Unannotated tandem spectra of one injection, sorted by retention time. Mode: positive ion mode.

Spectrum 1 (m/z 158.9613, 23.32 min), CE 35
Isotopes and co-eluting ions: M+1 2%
vs (over 50%):
96.9921
m (5 to 20%):
115.0243; 116.9974; 117.9740; 129.0788
w (up to 5%):
101.0433

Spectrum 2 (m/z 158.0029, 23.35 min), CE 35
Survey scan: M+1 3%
vs (over 50%):
117.0378
s (20 to 50%):
107.0248

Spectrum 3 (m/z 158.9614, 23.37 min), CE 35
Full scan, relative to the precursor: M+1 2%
vs (over 50%):
97.0271
m (5 to 20%):
115.0763; 116.9839; 118.0546; 129.1264
w (up to 5%):
101.0300; 107.0305

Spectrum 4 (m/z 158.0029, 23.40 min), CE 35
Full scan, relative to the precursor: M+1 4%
vs (over 50%):
116.9875
s (20 to 50%):
107.1111

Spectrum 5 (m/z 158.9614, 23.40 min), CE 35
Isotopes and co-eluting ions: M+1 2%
vs (over 50%):
97.0385
m (5 to 20%):
115.0269; 129.0389; 118.1312; 117.1007
w (up to 5%):
107.0802; 101.0003

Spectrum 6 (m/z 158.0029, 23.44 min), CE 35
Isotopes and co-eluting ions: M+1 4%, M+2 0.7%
vs (over 50%):
117.0637
s (20 to 50%):
107.0170

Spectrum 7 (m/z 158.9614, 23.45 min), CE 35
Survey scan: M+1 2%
vs (over 50%):
97.0065
m (5 to 20%):
114.9720; 117.0090; 128.9830; 118.0847
w (up to 5%):
107.0347

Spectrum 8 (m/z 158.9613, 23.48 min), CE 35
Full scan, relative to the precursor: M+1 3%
vs (over 50%):
97.0301
s (20 to 50%):
115.0536
m (5 to 20%):
116.9990; 118.0153; 128.9922
w (up to 5%):
107.1306

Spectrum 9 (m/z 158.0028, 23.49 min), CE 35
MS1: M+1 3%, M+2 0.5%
vs (over 50%):
117.0016
s (20 to 50%):
107.0388

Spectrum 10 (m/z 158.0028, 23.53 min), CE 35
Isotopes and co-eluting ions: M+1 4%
vs (over 50%):
117.0725
s (20 to 50%):
107.0437

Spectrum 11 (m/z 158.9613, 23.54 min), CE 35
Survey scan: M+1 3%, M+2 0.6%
vs (over 50%):
97.0098
s (20 to 50%):
114.9189
m (5 to 20%):
117.0465; 118.0978; 129.0023
w (up to 5%):
100.9155; 107.0989

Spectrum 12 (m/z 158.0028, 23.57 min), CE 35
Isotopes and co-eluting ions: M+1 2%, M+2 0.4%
vs (over 50%):
117.0206
s (20 to 50%):
107.0301

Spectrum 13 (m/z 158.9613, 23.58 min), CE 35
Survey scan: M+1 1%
vs (over 50%):
97.0341
m (5 to 20%):
115.1005; 129.0506; 118.0960; 117.0520

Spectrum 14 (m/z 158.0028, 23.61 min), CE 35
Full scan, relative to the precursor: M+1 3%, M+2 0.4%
vs (over 50%):
117.0808
s (20 to 50%):
107.0661

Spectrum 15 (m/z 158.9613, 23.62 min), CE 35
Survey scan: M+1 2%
vs (over 50%):
97.0261
m (5 to 20%):
114.9680; 117.0569; 118.0134; 129.0466
w (up to 5%):
107.0736

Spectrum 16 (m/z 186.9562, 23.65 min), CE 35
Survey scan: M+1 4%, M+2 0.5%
vs (over 50%):
145.9832
s (20 to 50%):
115.0074; 125.0078
m (5 to 20%):
143.0408; 97.0938; 129.0799; 163.8715
w (up to 5%):
142.1680; 147.0343; 169.1425

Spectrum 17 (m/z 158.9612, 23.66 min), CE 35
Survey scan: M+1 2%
vs (over 50%):
97.0299
m (5 to 20%):
114.9458; 117.0705; 128.9805; 118.0014
w (up to 5%):
107.0958; 101.0043

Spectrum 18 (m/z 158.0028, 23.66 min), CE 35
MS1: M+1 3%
vs (over 50%):
117.0222
s (20 to 50%):
107.1332

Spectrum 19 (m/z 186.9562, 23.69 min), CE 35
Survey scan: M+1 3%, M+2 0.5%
vs (over 50%):
146.0079
s (20 to 50%):
114.9933; 125.0414; 143.0308
m (5 to 20%):
97.0431; 128.9970; 169.1010; 163.8794; 147.0366
w (up to 5%):
142.0939

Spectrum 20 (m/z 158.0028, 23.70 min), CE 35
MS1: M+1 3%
vs (over 50%):
117.0395
s (20 to 50%):
107.1357

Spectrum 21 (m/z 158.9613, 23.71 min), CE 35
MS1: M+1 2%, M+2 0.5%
vs (over 50%):
97.0310
m (5 to 20%):
115.0145; 118.0332; 129.0969; 117.0765
w (up to 5%):
100.9493; 107.1060

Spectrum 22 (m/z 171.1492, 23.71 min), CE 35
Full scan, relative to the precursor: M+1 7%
vs (over 50%):
130.0573
s (20 to 50%):
125.1284; 135.1584
m (5 to 20%):
107.0003; 148.1459; 109.0859; 162.0898; 150.0815; 97.1089; 150.9408
w (up to 5%):
155.9887; 126.1538

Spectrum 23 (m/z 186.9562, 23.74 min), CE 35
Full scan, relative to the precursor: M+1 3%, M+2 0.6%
vs (over 50%):
145.9433
s (20 to 50%):
114.9964; 124.9780; 143.0888
m (5 to 20%):
97.0079; 169.1336; 163.8776; 129.0076
w (up to 5%):
147.0631; 142.0553

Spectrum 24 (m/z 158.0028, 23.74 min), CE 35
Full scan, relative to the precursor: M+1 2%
vs (over 50%):
116.9944
s (20 to 50%):
107.0586

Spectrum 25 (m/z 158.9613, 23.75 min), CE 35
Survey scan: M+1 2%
vs (over 50%):
97.0244
m (5 to 20%):
115.0462; 118.0204; 129.0089; 117.1045

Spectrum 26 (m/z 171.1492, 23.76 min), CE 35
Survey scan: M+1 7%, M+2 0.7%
vs (over 50%):
153.1438; 130.1234
s (20 to 50%):
143.0773; 57.0572; 129.0693; 150.1941
m (5 to 20%):
92.9860; 154.1752; 159.2007
w (up to 5%):
137.1251; 89.9410

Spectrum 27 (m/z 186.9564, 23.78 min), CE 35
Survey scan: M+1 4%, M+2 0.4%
vs (over 50%):
145.9278
s (20 to 50%):
114.9992; 124.9750; 143.0833
m (5 to 20%):
97.0223; 129.0687; 169.0816; 163.9548
w (up to 5%):
142.1715; 147.0628

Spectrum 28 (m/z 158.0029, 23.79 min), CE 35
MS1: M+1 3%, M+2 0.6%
vs (over 50%):
117.0028
s (20 to 50%):
107.0428

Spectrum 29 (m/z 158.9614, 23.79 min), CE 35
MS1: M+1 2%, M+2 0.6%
vs (over 50%):
97.0334
s (20 to 50%):
114.9584
m (5 to 20%):
118.0879; 117.0829; 128.9362
w (up to 5%):
100.9654

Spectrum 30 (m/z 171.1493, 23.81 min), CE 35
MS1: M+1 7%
vs (over 50%):
89.1166
m (5 to 20%):
153.1792; 130.1284

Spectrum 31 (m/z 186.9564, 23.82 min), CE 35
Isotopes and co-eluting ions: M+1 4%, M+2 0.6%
vs (over 50%):
145.9622
s (20 to 50%):
114.9800; 125.0062
m (5 to 20%):
143.0336; 97.0496; 129.0949; 163.9165; 169.1333
w (up to 5%):
147.0680; 142.1145

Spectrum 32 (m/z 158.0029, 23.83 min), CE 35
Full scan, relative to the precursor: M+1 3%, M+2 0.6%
vs (over 50%):
117.0266
s (20 to 50%):
107.0091

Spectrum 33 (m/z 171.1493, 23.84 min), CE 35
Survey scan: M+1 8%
vs (over 50%):
130.1168
s (20 to 50%):
143.1716; 125.0876
m (5 to 20%):
129.1622; 93.0910; 82.9929; 126.1134
w (up to 5%):
100.0213; 112.1472; 107.0757; 128.0477; 159.0362

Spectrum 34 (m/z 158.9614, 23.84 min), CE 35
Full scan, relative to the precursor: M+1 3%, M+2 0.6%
vs (over 50%):
97.0130
m (5 to 20%):
115.1434; 117.0084; 129.0546; 118.0000
w (up to 5%):
107.1095; 100.9892

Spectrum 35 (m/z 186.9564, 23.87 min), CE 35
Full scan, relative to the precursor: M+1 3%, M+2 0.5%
vs (over 50%):
145.9559
s (20 to 50%):
114.9674; 124.9599
m (5 to 20%):
142.9887; 97.0706; 129.1037; 163.9315
w (up to 5%):
147.0211; 142.1653

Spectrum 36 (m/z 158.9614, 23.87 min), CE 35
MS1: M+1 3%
vs (over 50%):
97.0283
m (5 to 20%):
115.0253; 117.0093; 128.9853; 118.0688
w (up to 5%):
101.0244

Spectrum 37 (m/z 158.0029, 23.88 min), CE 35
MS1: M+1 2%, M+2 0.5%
vs (over 50%):
116.9854
s (20 to 50%):
107.0021

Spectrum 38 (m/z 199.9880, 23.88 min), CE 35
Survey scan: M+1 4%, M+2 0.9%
vs (over 50%):
159.0013
w (up to 5%):
100.0978

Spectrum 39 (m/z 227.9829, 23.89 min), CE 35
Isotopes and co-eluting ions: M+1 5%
vs (over 50%):
186.9559

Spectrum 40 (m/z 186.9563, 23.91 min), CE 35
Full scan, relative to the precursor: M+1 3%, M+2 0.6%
vs (over 50%):
145.9493
s (20 to 50%):
114.9732; 125.0337
m (5 to 20%):
143.0117; 97.0524; 164.0187; 129.0838; 169.1315
w (up to 5%):
147.0263; 88.1173

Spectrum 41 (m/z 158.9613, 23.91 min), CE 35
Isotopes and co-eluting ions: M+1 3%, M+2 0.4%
vs (over 50%):
97.0011
m (5 to 20%):
114.9578; 118.0575; 128.9419; 117.0294
w (up to 5%):
101.0592

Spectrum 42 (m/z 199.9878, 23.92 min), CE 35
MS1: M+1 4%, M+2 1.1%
vs (over 50%):
159.0188
w (up to 5%):
176.9024

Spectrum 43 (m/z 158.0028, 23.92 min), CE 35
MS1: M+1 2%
vs (over 50%):
117.0428
s (20 to 50%):
107.0246

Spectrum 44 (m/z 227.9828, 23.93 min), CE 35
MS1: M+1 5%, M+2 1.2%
vs (over 50%):
186.9734
m (5 to 20%):
209.1814

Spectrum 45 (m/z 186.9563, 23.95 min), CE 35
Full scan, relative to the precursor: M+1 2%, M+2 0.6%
vs (over 50%):
145.9792
s (20 to 50%):
115.0170; 125.0209; 143.0292
m (5 to 20%):
97.0516; 129.0810; 169.1600; 163.9487; 142.1622
w (up to 5%):
147.0359

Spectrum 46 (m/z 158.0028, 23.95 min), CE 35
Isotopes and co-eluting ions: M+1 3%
vs (over 50%):
117.0566
s (20 to 50%):
107.0212

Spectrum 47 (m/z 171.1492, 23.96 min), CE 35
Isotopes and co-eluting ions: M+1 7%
vs (over 50%):
153.1533; 130.1135
s (20 to 50%):
73.0783
m (5 to 20%):
111.1001; 135.1285; 125.1517; 127.1707; 142.1255; 71.0022; 115.1362
w (up to 5%):
86.9854; 114.0415; 89.9553; 99.0914; 141.0750; 156.0899

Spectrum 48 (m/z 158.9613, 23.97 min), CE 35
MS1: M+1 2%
vs (over 50%):
97.0575
m (5 to 20%):
114.9487; 128.9740; 117.0464; 118.0285
w (up to 5%):
107.0978; 101.0802

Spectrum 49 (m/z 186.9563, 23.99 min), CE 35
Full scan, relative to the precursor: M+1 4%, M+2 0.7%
vs (over 50%):
145.9567
s (20 to 50%):
114.9894; 125.0776
m (5 to 20%):
143.0180; 97.0397; 163.8243; 169.1114; 129.0183
w (up to 5%):
146.9931

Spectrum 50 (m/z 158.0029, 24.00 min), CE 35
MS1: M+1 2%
vs (over 50%):
116.9923
s (20 to 50%):
107.0360

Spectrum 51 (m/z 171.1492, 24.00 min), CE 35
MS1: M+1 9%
vs (over 50%):
89.1207
m (5 to 20%):
130.0696

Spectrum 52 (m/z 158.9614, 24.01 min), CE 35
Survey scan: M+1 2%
vs (over 50%):
97.0326
s (20 to 50%):
114.9267
m (5 to 20%):
129.0436; 118.1027; 117.0682

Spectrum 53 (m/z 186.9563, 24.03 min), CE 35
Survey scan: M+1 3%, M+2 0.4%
vs (over 50%):
145.9804
s (20 to 50%):
114.9999; 124.9593; 143.0403
m (5 to 20%):
97.0234; 169.1133; 163.9142; 129.0167; 142.1139
w (up to 5%):
146.9937

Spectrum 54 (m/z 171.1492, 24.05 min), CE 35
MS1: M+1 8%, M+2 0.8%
vs (over 50%):
89.1154
w (up to 5%):
153.1511

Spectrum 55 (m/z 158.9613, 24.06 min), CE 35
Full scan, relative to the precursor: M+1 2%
vs (over 50%):
97.0593
m (5 to 20%):
114.9364; 117.0533; 118.0005; 129.0269
w (up to 5%):
107.0989

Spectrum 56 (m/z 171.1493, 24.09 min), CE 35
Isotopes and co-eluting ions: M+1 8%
vs (over 50%):
130.0546
m (5 to 20%):
135.0579; 143.1377
w (up to 5%):
96.9853; 136.0129; 148.0385; 156.0594; 98.9271

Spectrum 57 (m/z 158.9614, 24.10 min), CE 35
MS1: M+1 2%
vs (over 50%):
97.0189
m (5 to 20%):
115.0935; 118.1168; 128.9859; 117.0138
w (up to 5%):
101.1106

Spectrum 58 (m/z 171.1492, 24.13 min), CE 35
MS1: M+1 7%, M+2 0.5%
vs (over 50%):
89.1172

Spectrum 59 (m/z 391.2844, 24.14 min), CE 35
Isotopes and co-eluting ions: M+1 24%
vs (over 50%):
149.0451
s (20 to 50%):
278.9232; 166.9720
m (5 to 20%):
260.1778
w (up to 5%):
349.9689

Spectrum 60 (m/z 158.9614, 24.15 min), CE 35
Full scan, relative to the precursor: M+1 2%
vs (over 50%):
97.0391
s (20 to 50%):
114.9871
m (5 to 20%):
118.0709; 129.1185; 117.0349
w (up to 5%):
100.9131

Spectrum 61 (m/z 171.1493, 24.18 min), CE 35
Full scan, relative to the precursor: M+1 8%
vs (over 50%):
153.0629; 130.1485
m (5 to 20%):
129.0581; 127.1419; 162.0280; 159.0410
w (up to 5%):
153.9394; 168.1756

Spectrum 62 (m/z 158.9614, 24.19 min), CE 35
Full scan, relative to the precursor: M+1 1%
vs (over 50%):
97.0328
m (5 to 20%):
115.1446; 118.0964; 129.0489; 117.0182
w (up to 5%):
100.9943

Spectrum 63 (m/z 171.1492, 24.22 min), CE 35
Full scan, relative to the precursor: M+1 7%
vs (over 50%):
153.0752; 130.1454
s (20 to 50%):
143.1622
m (5 to 20%):
109.0766; 101.0278; 111.1213; 129.0743; 155.9332; 97.0997; 162.1430; 141.1059; 159.1239
w (up to 5%):
150.9985; 148.0737; 91.9938; 112.1116

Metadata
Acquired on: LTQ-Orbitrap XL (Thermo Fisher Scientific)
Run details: a blank or control run
Dataset: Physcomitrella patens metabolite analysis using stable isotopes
